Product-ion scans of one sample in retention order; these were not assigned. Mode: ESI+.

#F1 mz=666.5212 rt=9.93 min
163.077 | 87; 163.139 | 47; 252.271 | 43; 263.921 | 43; 267.296 | 52; 277.181 | 52; 281.253 | 90; 282.286 | 49; 283.252 | 179; 283.265 | 1000; 284.249 | 43; 284.274 | 206; 307.032 | 43; 309.283 | 186; 309.294 | 126; 309.329 | 43; 311.290 | 490; 311.305 | 257; 312.294 | 43; 312.312 | 43; 328.331 | 43; 346.248 | 42; 355.303 | 52; 389.116 | 83; 391.173 | 67; 434.304 | 49; 445.941 | 45; 477.338 | 42; 553.439 | 42; 559.374 | 45; 573.222 | 61; 597.891 | 42; 628.562 | 83; 631.482 | 85; 659.594 | 56; 666.513 | 52

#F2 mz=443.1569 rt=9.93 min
198.085 | 562; 225.059 | 656; 231.230 | 843; 271.245 | 656; 288.260 | 1000; 311.129 | 906; 367.275 | 593; 369.299 | 562; 405.324 | 562; 406.334 | 718

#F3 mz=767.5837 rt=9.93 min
163.065 | 429; 199.162 | 619; 208.107 | 476; 255.229 | 881; 257.940 | 905; 279.119 | 476; 284.253 | 476; 306.267 | 452; 352.261 | 452; 418.503 | 429; 450.309 | 524; 453.101 | 500; 477.328 | 547; 489.353 | 476; 490.377 | 738; 490.401 | 524; 499.347 | 476; 510.400 | 429; 515.251 | 547; 535.405 | 1000; 536.280 | 476; 537.247 | 571; 549.345 | 547; 551.277 | 500; 557.438 | 476; 567.280 | 476; 577.458 | 881; 701.548 | 571; 711.439 | 643; 721.559 | 500; 725.529 | 429; 729.483 | 928; 730.574 | 571; 765.328 | 452

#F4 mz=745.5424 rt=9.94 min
155.111 | 103; 181.082 | 72; 182.094 | 62; 195.098 | 134; 196.114 | 96; 209.070 | 60; 209.106 | 70; 365.779 | 240; 389.319 | 62; 396.180 | 58; 416.286 | 110; 462.328 | 98; 470.751 | 65; 488.342 | 62; 489.361 | 1000; 489.383 | 188; 490.352 | 113; 490.365 | 291; 490.379 | 127; 490.405 | 70; 491.368 | 295; 503.381 | 127; 504.384 | 138; 505.366 | 125; 551.526 | 58; 552.525 | 106; 557.688 | 58; 559.479 | 74; 566.558 | 103; 573.473 | 130; 573.495 | 137; 573.519 | 72; 574.481 | 82; 689.582 | 82; 705.538 | 89; 726.018 | 101

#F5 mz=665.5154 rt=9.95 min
191.039 | 60; 233.247 | 29; 235.092 | 30; 247.053 | 30; 264.279 | 30; 282.258 | 74; 282.277 | 36; 283.266 | 1000; 284.271 | 69; 301.181 | 30; 309.283 | 224; 310.275 | 63; 310.288 | 44; 310.314 | 29; 311.285 | 236; 312.298 | 63; 347.191 | 30; 367.264 | 32; 369.300 | 29; 379.253 | 36; 439.150 | 30; 439.347 | 33; 439.362 | 55; 520.380 | 29; 533.304 | 30; 544.383 | 42; 564.554 | 30; 606.595 | 44; 607.435 | 65; 623.312 | 32; 627.370 | 48; 628.580 | 29; 630.441 | 30; 648.640 | 53

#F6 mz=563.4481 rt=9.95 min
221.117 | 625; 223.091 | 525; 228.153 | 600; 264.160 | 475; 283.259 | 500; 293.310 | 1000; 307.262 | 650; 321.982 | 500; 322.318 | 500; 325.202 | 525; 337.163 | 725; 393.251 | 500; 409.321 | 800; 418.971 | 500; 423.276 | 850; 427.200 | 700; 433.288 | 725; 440.416 | 650; 442.804 | 475; 443.785 | 475; 448.306 | 550; 461.241 | 475; 465.323 | 650; 493.286 | 950; 493.323 | 600; 496.218 | 475; 517.357 | 475; 517.394 | 475; 525.233 | 500; 526.403 | 475; 526.459 | 475; 545.384 | 775

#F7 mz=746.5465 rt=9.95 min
151.152 | 172; 195.089 | 339; 195.100 | 431; 195.107 | 167; 223.094 | 316; 237.116 | 333; 239.255 | 247; 312.158 | 224; 394.071 | 230; 404.116 | 178; 419.303 | 195; 421.231 | 184; 425.325 | 230; 465.336 | 172; 476.354 | 161; 480.755 | 195; 489.332 | 632; 489.352 | 1000; 489.375 | 374; 490.359 | 339; 490.374 | 424; 491.336 | 680; 491.368 | 201; 518.454 | 213; 519.338 | 276; 533.365 | 184; 551.505 | 224; 551.534 | 408; 552.518 | 218; 566.543 | 213; 573.463 | 167; 573.502 | 891; 574.473 | 747; 585.517 | 161; 587.999 | 161; 728.611 | 172

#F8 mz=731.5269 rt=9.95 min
181.080 | 234; 207.093 | 279; 209.111 | 207; 223.003 | 198; 265.126 | 225; 279.206 | 198; 283.268 | 243; 309.172 | 243; 348.244 | 288; 405.234 | 351; 405.269 | 252; 422.187 | 234; 426.881 | 252; 429.301 | 261; 432.223 | 234; 432.369 | 370; 453.366 | 379; 461.351 | 243; 462.373 | 496; 463.346 | 297; 467.307 | 198; 472.339 | 198; 475.354 | 1000; 489.341 | 198; 489.378 | 406; 503.391 | 198; 504.361 | 216; 525.545 | 216; 563.229 | 216; 571.990 | 252; 573.492 | 379; 579.539 | 325; 580.561 | 270; 601.546 | 595; 602.521 | 261; 609.890 | 406

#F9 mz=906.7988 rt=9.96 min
219.218 | 43; 255.235 | 48; 283.263 | 1000; 284.263 | 151; 284.271 | 60; 311.297 | 749; 312.282 | 28; 312.301 | 79; 419.319 | 28

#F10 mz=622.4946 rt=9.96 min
176.157 | 1000; 266.112 | 818; 383.214 | 788; 481.338 | 909

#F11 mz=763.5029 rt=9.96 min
207.098 | 338; 211.063 | 268; 213.113 | 408; 224.093 | 282; 249.183 | 296; 283.255 | 253; 293.182 | 282; 297.285 | 282; 321.166 | 268; 360.206 | 507; 393.174 | 366; 433.341 | 253; 447.311 | 296; 449.381 | 296; 484.431 | 408; 547.350 | 423; 561.368 | 324; 561.464 | 394; 591.375 | 282; 593.377 | 1000; 638.011 | 380; 659.536 | 394; 690.511 | 408; 691.573 | 296; 701.502 | 296; 722.586 | 324; 722.616 | 338; 734.593 | 253

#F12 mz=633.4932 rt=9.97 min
167.148 | 329; 283.258 | 456; 295.122 | 418; 305.222 | 1000; 311.171 | 266; 325.321 | 519; 327.229 | 316; 342.189 | 279; 353.274 | 329; 381.171 | 607; 393.190 | 304; 399.319 | 266; 410.236 | 291; 465.068 | 519; 526.444 | 418; 571.582 | 392; 589.854 | 253; 625.206 | 304

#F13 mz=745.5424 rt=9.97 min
169.118 | 75; 181.085 | 257; 195.091 | 188; 195.104 | 208; 201.120 | 139; 210.116 | 95; 225.139 | 72; 239.245 | 87; 240.238 | 113; 291.174 | 101; 305.195 | 95; 434.651 | 95; 447.298 | 72; 447.316 | 133; 450.224 | 72; 461.327 | 190; 461.343 | 90; 467.374 | 94; 468.945 | 104; 474.574 | 95; 475.350 | 69; 489.331 | 304; 489.357 | 1000; 490.357 | 327; 491.335 | 75; 492.381 | 306; 503.364 | 320; 519.354 | 194; 522.061 | 72; 524.094 | 75; 551.520 | 384; 573.379 | 81; 573.499 | 411; 574.500 | 101; 574.520 | 81; 588.501 | 116

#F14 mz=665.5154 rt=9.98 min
249.258 | 71; 272.256 | 43; 282.247 | 62; 283.260 | 1000; 284.277 | 71; 309.276 | 261; 310.290 | 62; 311.294 | 695; 311.306 | 203; 312.292 | 41; 312.303 | 45; 313.352 | 41; 321.247 | 60; 356.363 | 47; 358.341 | 43; 409.292 | 43; 421.960 | 49; 439.327 | 43; 442.322 | 43; 451.269 | 116; 464.740 | 41; 497.798 | 43; 514.214 | 88; 517.373 | 51; 526.010 | 43; 544.387 | 62; 633.505 | 71

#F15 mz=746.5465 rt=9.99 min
181.087 | 111; 195.084 | 87; 195.093 | 114; 195.104 | 293; 196.101 | 103; 239.241 | 106; 268.233 | 98; 295.157 | 87; 345.193 | 90; 386.098 | 101; 435.209 | 90; 447.302 | 169; 453.390 | 87; 462.345 | 87; 467.366 | 137; 467.379 | 386; 475.338 | 101; 489.339 | 161; 489.365 | 1000; 489.393 | 167; 490.343 | 272; 490.372 | 298; 491.363 | 111; 492.369 | 106; 503.386 | 159; 519.329 | 143; 537.486 | 111; 551.512 | 148; 552.509 | 217; 565.519 | 193; 566.537 | 140; 573.492 | 196; 573.531 | 95; 605.391 | 95; 619.439 | 108; 643.610 | 101

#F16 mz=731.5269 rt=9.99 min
153.050 | 471; 195.099 | 250; 309.139 | 197; 321.136 | 250; 323.175 | 364; 349.225 | 367; 383.260 | 174; 412.967 | 174; 419.282 | 197; 421.220 | 182; 427.333 | 205; 441.327 | 174; 447.323 | 190; 448.900 | 228; 449.232 | 273; 462.303 | 319; 475.313 | 273; 475.342 | 482; 476.357 | 562; 481.350 | 235; 489.388 | 311; 507.711 | 213; 521.394 | 281; 537.501 | 197; 538.991 | 182; 542.072 | 182; 573.481 | 383; 579.546 | 820; 580.557 | 372; 588.420 | 213; 597.482 | 190; 601.523 | 1000; 624.147 | 190; 643.321 | 243; 663.596 | 220; 731.532 | 315

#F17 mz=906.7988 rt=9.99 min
255.235 | 44; 283.255 | 318; 283.266 | 1000; 284.270 | 111; 311.293 | 432; 312.295 | 50; 312.305 | 35; 333.204 | 21; 341.180 | 20

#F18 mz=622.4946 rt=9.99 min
267.119 | 357; 330.211 | 310; 386.172 | 691; 447.451 | 357; 479.306 | 322; 491.347 | 369; 494.273 | 345; 564.889 | 369; 568.272 | 322; 585.438 | 345; 606.612 | 1000

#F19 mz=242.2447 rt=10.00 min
160.948 | 511; 162.991 | 422; 184.209 | 422; 204.063 | 533; 205.108 | 622; 205.933 | 1000; 210.863 | 400; 226.188 | 489

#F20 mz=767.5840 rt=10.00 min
199.152 | 418; 235.133 | 266; 265.254 | 380; 293.285 | 240; 327.254 | 291; 337.981 | 278; 363.256 | 240; 379.143 | 228; 391.294 | 266; 408.267 | 430; 409.324 | 354; 423.313 | 304; 483.353 | 456; 528.390 | 253; 550.310 | 253; 557.285 | 506; 565.427 | 253; 607.323 | 278; 614.437 | 228; 721.567 | 531; 726.626 | 266; 767.592 | 1000

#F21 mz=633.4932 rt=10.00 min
223.098 | 530; 225.111 | 294; 281.252 | 294; 297.278 | 544; 379.159 | 427; 379.274 | 309; 381.346 | 736; 396.443 | 750; 399.196 | 294; 408.205 | 324; 430.268 | 338; 445.152 | 338; 475.360 | 324; 479.307 | 397; 481.740 | 294; 492.386 | 412; 505.332 | 368; 505.360 | 294; 505.417 | 309; 517.689 | 368; 528.065 | 279; 532.493 | 338; 546.492 | 309; 562.425 | 294; 565.432 | 279; 587.483 | 324; 595.371 | 1000; 603.400 | 441

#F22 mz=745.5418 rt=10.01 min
166.093 | 111; 179.063 | 115; 195.097 | 459; 211.056 | 199; 221.200 | 256; 284.258 | 130; 340.188 | 130; 419.321 | 206; 446.360 | 111; 449.331 | 111; 453.364 | 195; 458.260 | 141; 468.389 | 176; 475.362 | 237; 477.357 | 115; 489.323 | 227; 489.357 | 1000; 490.362 | 398; 490.387 | 149; 491.372 | 111; 492.362 | 118; 503.386 | 184; 511.185 | 130; 513.085 | 111; 518.399 | 157; 519.335 | 149; 551.502 | 432; 561.440 | 115; 565.518 | 145; 573.485 | 164; 573.503 | 187; 577.386 | 195; 620.558 | 122; 637.378 | 111; 659.516 | 149; 684.639 | 126

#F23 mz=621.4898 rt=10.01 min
251.099 | 946; 283.281 | 1000; 421.310 | 964; 423.318 | 764; 475.270 | 600; 495.894 | 836; 549.438 | 709; 553.294 | 691; 579.420 | 745; 595.877 | 618; 606.631 | 909

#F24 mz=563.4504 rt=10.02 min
187.144 | 352; 231.141 | 482; 249.148 | 444; 265.105 | 796; 280.193 | 389; 281.313 | 482; 282.286 | 1000; 368.247 | 352; 391.262 | 389; 397.289 | 389; 405.292 | 629; 412.323 | 352; 431.264 | 722; 433.289 | 574; 433.319 | 370; 441.798 | 333; 444.330 | 333; 447.344 | 333; 481.238 | 352; 487.290 | 389; 505.408 | 389; 506.887 | 389; 522.463 | 870; 525.322 | 444; 526.397 | 444; 537.394 | 667; 545.389 | 352; 552.615 | 333; 563.447 | 444

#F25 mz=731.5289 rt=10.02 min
153.054 | 223; 164.030 | 243; 167.100 | 252; 267.220 | 204; 345.819 | 301; 349.192 | 204; 355.281 | 223; 381.230 | 214; 388.393 | 243; 394.271 | 252; 397.117 | 321; 421.231 | 650; 425.291 | 408; 447.309 | 806; 447.334 | 272; 448.300 | 233; 454.337 | 282; 461.319 | 1000; 475.335 | 612; 489.357 | 660; 491.364 | 214; 501.350 | 291; 517.507 | 214; 552.499 | 359; 564.324 | 272; 565.300 | 223; 573.462 | 421; 574.506 | 427; 576.398 | 291; 579.525 | 621; 582.901 | 233; 601.506 | 593; 601.537 | 398; 670.957 | 369; 717.681 | 359; 731.535 | 583

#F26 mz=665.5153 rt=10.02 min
167.105 | 68; 226.112 | 43; 253.229 | 66; 255.205 | 43; 271.285 | 45; 273.852 | 49; 281.256 | 59; 283.264 | 1000; 284.264 | 154; 288.321 | 64; 309.278 | 115; 309.298 | 49; 310.283 | 117; 311.298 | 525; 314.090 | 96; 337.270 | 49; 339.319 | 45; 368.360 | 49; 425.297 | 90; 451.339 | 53; 489.306 | 47; 539.154 | 49; 541.899 | 66; 563.912 | 66; 577.396 | 45; 628.563 | 84; 629.576 | 59; 633.453 | 47; 648.451 | 47; 665.512 | 43

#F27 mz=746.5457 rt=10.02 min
195.094 | 437; 195.106 | 233; 267.277 | 150; 279.231 | 115; 323.183 | 112; 393.230 | 108; 393.309 | 230; 403.256 | 185; 408.284 | 126; 419.300 | 174; 447.297 | 213; 453.361 | 178; 461.316 | 216; 467.361 | 152; 467.381 | 162; 475.357 | 160; 476.356 | 115; 482.383 | 126; 489.353 | 1000; 489.372 | 456; 490.360 | 677; 490.383 | 401; 491.359 | 185; 503.386 | 331; 504.387 | 248; 517.386 | 160; 551.501 | 339; 551.524 | 255; 552.508 | 342; 576.431 | 108; 589.506 | 115; 591.482 | 105; 662.494 | 105; 679.042 | 112; 711.633 | 324; 732.342 | 153

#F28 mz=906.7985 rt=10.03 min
255.237 | 34; 256.240 | 21; 283.264 | 1000; 284.271 | 160; 311.296 | 678; 312.298 | 191; 379.274 | 34

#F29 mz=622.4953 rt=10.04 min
250.137 | 493; 282.277 | 360; 431.676 | 387; 475.335 | 1000; 493.370 | 520; 497.125 | 360; 548.432 | 587; 563.450 | 680; 581.446 | 587

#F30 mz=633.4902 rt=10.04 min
229.098 | 177; 269.124 | 185; 292.307 | 809; 305.171 | 239; 318.252 | 270; 367.246 | 185; 380.376 | 154; 381.155 | 200; 417.300 | 231; 434.293 | 162; 441.327 | 231; 444.821 | 300; 475.359 | 262; 481.357 | 223; 503.312 | 154; 519.440 | 293; 566.431 | 185; 589.368 | 200; 593.346 | 169; 598.425 | 169; 600.458 | 169; 604.091 | 231; 621.481 | 154; 633.489 | 1000

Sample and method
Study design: Eelgrass (Zostera marina) leaf surface and whole tissue metabolites were compared across extraction methods by LC-MS/MS to understand chemical defence against epiphytic yeasts. Surface extracts were obtained by C18 adsorption or isopropanol dipping, and whole leaf extracts by methanol extraction before and after surface removal.
Sample: method: UPLC-QTOF DDA MS/MS, 1 uL injection; run type: blank
Data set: Zostera 171106 CDWpeak 150-1200mz
